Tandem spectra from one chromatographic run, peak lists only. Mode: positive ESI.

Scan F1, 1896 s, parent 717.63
344.191:25 381.173:42 407.012:31 423.272:50 429.179:51 432.354:28 446.740:40 452.317:40 519.252:31 529.374:33 534.479:26 541.338:43 576.406:75 582.101:60 590.315:41 649.682:30 655.196:26 657.423:25 671.344:47 689.295:25 699.407:100 700.316:39

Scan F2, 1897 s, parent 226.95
158.880:100 184.081:6 184.971:4 198.181:4 199.091:11 208.102:15 209.217:13

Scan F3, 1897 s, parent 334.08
204.066:11 260.140:9 262.109:10 263.719:7 265.982:7 272.197:10 273.114:10 274.108:10 275.153:15 276.166:9 287.114:12 288.206:25 289.190:22 290.146:14 291.086:13 292.025:7 302.286:11 305.139:12 306.139:24 315.170:38 316.184:100 317.109:21

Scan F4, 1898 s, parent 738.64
266.908:32 302.339:31 330.082:34 340.946:73 369.114:41 389.410:92 393.283:48 403.322:37 477.120:46 554.546:32 589.963:44 593.220:55 603.215:39 611.093:41 618.287:100 651.598:40 665.053:49 673.471:32 692.213:78 695.197:50 702.358:42 720.210:39

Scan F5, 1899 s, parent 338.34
149.022:7 163.081:6 177.127:7 212.119:5 240.080:6 254.286:5 268.267:6 279.217:6 282.074:6 294.076:6 296.143:8 303.205:54 310.251:9 320.239:20 321.233:100

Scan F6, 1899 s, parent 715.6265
207.146:48 323.158:45 370.753:54 374.094:44 387.048:44 411.302:94 446.889:44 457.215:91 471.469:60 473.563:72 477.325:48 480.278:65 504.334:41 512.328:49 579.088:46 595.272:81 646.992:96 648.150:43 655.170:100 672.183:77 697.338:70 698.184:73

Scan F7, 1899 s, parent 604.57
235.979:28 341.246:19 355.266:32 363.165:24 419.829:22 435.055:23 468.320:20 488.701:66 519.331:32 521.485:28 522.822:30 532.439:23 537.172:29 540.889:29 543.346:35 544.240:19 545.639:37 547.168:42 560.211:21 568.515:41 586.195:100 587.374:38

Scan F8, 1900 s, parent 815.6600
412.289:8 435.515:9 467.329:8 474.345:10 475.228:10 582.992:8 587.785:9 613.637:11 678.833:11 683.393:10 699.123:9 714.392:14 725.478:49 727.497:10 730.237:29 734.288:9 757.512:90 769.385:25 771.525:28 773.347:100 779.406:14 797.070:30

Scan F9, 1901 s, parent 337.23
182.083:10 198.801:11 209.084:9 236.225:8 250.296:9 264.218:12 265.214:8 278.241:40 279.189:16 281.115:17 291.328:9 291.965:10 293.085:14 294.266:45 295.110:22 301.266:10 306.883:12 309.199:39 310.132:28 318.802:17 319.332:100 320.147:47

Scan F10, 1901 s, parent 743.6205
341.088:20 399.265:31 402.229:18 417.011:25 419.057:38 439.928:34 469.196:18 533.123:18 561.371:35 610.743:26 617.492:18 620.482:20 632.018:21 639.246:25 684.378:21 689.630:33 698.006:96 701.567:21 716.341:26 726.031:100 726.577:89 727.383:81

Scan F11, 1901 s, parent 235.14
122.915:12 136.079:7 148.137:8 149.121:8 150.947:7 162.997:81 175.168:8 176.016:30 177.145:24 179.125:14 189.132:11 190.029:7 191.026:11 192.096:15 193.176:17 205.012:11 206.015:8 207.156:24 215.147:7 216.990:100 218.049:23 220.153:14

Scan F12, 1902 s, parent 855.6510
332.257:3 363.300:4 423.199:5 468.112:4 488.146:3 519.317:3 573.234:4 574.989:3 663.055:3 665.169:3 719.724:8 731.101:3 737.598:5 786.818:10 796.488:3 797.075:5 809.030:8 811.439:7 827.252:3 834.915:3 837.122:5 855.640:100

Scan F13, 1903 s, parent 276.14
162.143:10 164.041:10 189.182:9 190.111:11 204.913:9 206.140:10 208.153:10 214.186:11 216.181:23 217.088:24 218.272:14 230.075:24 231.015:14 232.114:26 234.062:27 244.116:10 248.242:35 257.241:9 258.110:100 259.121:19 260.300:10 261.165:15

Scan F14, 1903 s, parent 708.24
342.117:15 384.188:13 391.065:9 397.393:16 469.255:13 523.976:11 534.211:10 565.296:10 572.081:18 594.515:17 622.192:22 634.330:10 640.987:20 644.909:10 650.179:9 663.179:100 663.850:9 664.819:21 679.503:10 689.258:10 690.335:18 691.448:26

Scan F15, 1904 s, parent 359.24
215.969:8 218.241:9 271.275:8 273.140:13 274.022:9 286.204:19 288.308:10 299.223:12 299.911:11 303.319:7 305.303:9 313.207:13 314.232:13 315.144:33 316.144:19 317.153:12 323.083:11 331.207:30 332.175:24 340.200:28 341.136:100 342.194:60

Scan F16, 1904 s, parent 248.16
152.062:8 162.043:10 163.917:8 174.159:10 176.132:18 177.191:8 178.099:14 189.082:21 190.141:19 202.139:10 203.070:13 204.065:29 205.003:24 206.078:43 207.027:12 212.097:10 216.087:9 219.111:18 220.154:24 230.100:100 231.138:36 233.201:14

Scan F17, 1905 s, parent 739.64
262.073:43 340.981:38 378.376:54 381.720:57 399.080:46 405.378:37 425.967:46 428.359:42 523.542:51 534.197:94 551.392:50 585.438:33 603.754:35 621.346:45 671.300:44 677.221:54 681.194:72 692.284:51 692.890:94 693.723:34 695.567:100 721.751:79

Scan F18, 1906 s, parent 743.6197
375.374:12 398.177:9 465.256:8 473.092:11 493.028:11 540.235:9 606.717:8 616.832:12 621.011:9 625.410:12 653.225:13 658.251:10 663.496:8 664.557:16 681.216:10 685.530:17 696.577:9 697.862:9 713.468:16 715.241:19 725.363:100 726.103:13

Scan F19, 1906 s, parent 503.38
192.929:19 207.213:12 281.176:9 301.988:11 351.104:9 363.240:10 367.064:13 375.270:9 431.295:11 435.168:10 441.165:17 443.993:11 444.901:19 445.427:19 448.314:9 456.958:18 458.312:16 459.189:25 461.243:11 485.194:41 486.236:31 487.215:100

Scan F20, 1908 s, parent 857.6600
314.168:19 391.306:21 399.345:26 411.318:17 469.096:18 486.803:18 587.020:28 601.457:49 636.233:18 663.368:16 682.756:16 711.319:22 720.367:38 725.372:18 726.286:18 771.851:21 788.532:17 796.241:17 810.808:47 811.881:21 815.463:66 847.252:100

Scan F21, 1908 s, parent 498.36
313.236:4 408.781:5 413.264:7 429.823:6 430.504:6 431.168:6 436.016:4 437.435:5 438.329:100 439.248:12 452.173:10 454.211:10 455.059:15 461.923:8 463.305:6 470.287:11 470.964:6 480.227:44 481.109:24

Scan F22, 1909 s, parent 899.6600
398.246:21 424.133:27 457.014:21 482.952:15 516.628:31 553.279:18 621.314:23 633.716:22 642.572:22 662.163:23 694.821:16 725.812:28 773.200:16 785.227:25 826.823:15 831.400:14 843.756:33 853.035:46 863.776:22 871.353:22 881.158:100 881.848:28

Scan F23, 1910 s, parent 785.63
396.231:22 409.889:19 422.988:23 447.237:24 465.396:18 481.239:20 523.257:23 641.405:34 642.154:20 667.869:40 668.620:32 671.638:20 677.569:24 683.271:33 714.048:24 725.340:18 725.948:26 727.298:100 728.364:63 738.929:35 743.356:37 767.582:31

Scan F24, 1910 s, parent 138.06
54.896:9 55.980:40 69.037:4 81.993:7 83.944:5 92.893:13 96.001:70 97.032:100 108.914:19 109.947:63 111.077:16 120.982:25 122.061:16

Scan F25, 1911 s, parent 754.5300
571.468:16 686.350:5 695.375:100 737.620:6

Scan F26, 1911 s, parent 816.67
340.223:18 412.173:12 424.315:12 438.207:16 441.271:19 453.004:13 469.215:17 486.909:16 544.060:10 548.433:17 605.091:9 628.776:19 683.049:11 726.645:13 748.340:28 758.291:100 758.833:16 763.024:13 774.549:15 776.316:16 798.418:21 800.713:15

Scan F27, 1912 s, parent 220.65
124.025:10 147.936:17 149.042:12 161.038:19 161.964:29 162.892:12 164.094:24 164.968:11 174.024:17 175.030:23 176.059:22 177.054:30 177.991:46 178.921:28 180.152:11 191.129:17 192.140:19 193.180:17 202.032:98 203.087:100 204.060:81 205.184:15

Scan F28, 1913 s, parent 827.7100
319.309:13 346.205:16 381.114:12 501.365:14 523.648:12 548.457:18 549.254:23 549.764:14 551.492:40 558.486:12 571.316:100 573.543:13 690.858:34 691.884:13 700.928:12 760.190:20 762.484:13 779.038:16 781.131:15 782.539:21 784.182:12 795.946:31

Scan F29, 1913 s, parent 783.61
388.906:19 458.169:20 471.052:14 475.339:31 477.285:34 481.207:17 493.590:14 516.062:18 517.433:24 580.336:13 594.509:14 603.363:27 609.166:14 665.707:29 668.265:23 670.095:18 714.618:16 716.406:13 725.265:13 736.824:39 746.821:19 765.548:100

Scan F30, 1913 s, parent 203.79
120.955:14 121.908:16 125.926:40 133.883:24 144.089:22 146.056:18 147.076:22 148.046:16 159.174:13 160.123:39 161.101:48 162.032:51 163.072:66 173.955:20 175.045:75 176.090:68 184.974:21 186.032:100 187.106:49 188.150:21 188.983:28 194.983:14

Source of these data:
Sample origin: Spheciospongia vesparium
MS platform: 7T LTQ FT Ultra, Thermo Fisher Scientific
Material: seawater dissolved organic matter extract
Method: reverse phase LC, positive ESI, FT-ICR
Setting: near-shore hard bottom reef
Treatment: inhalant reef water
Dataset: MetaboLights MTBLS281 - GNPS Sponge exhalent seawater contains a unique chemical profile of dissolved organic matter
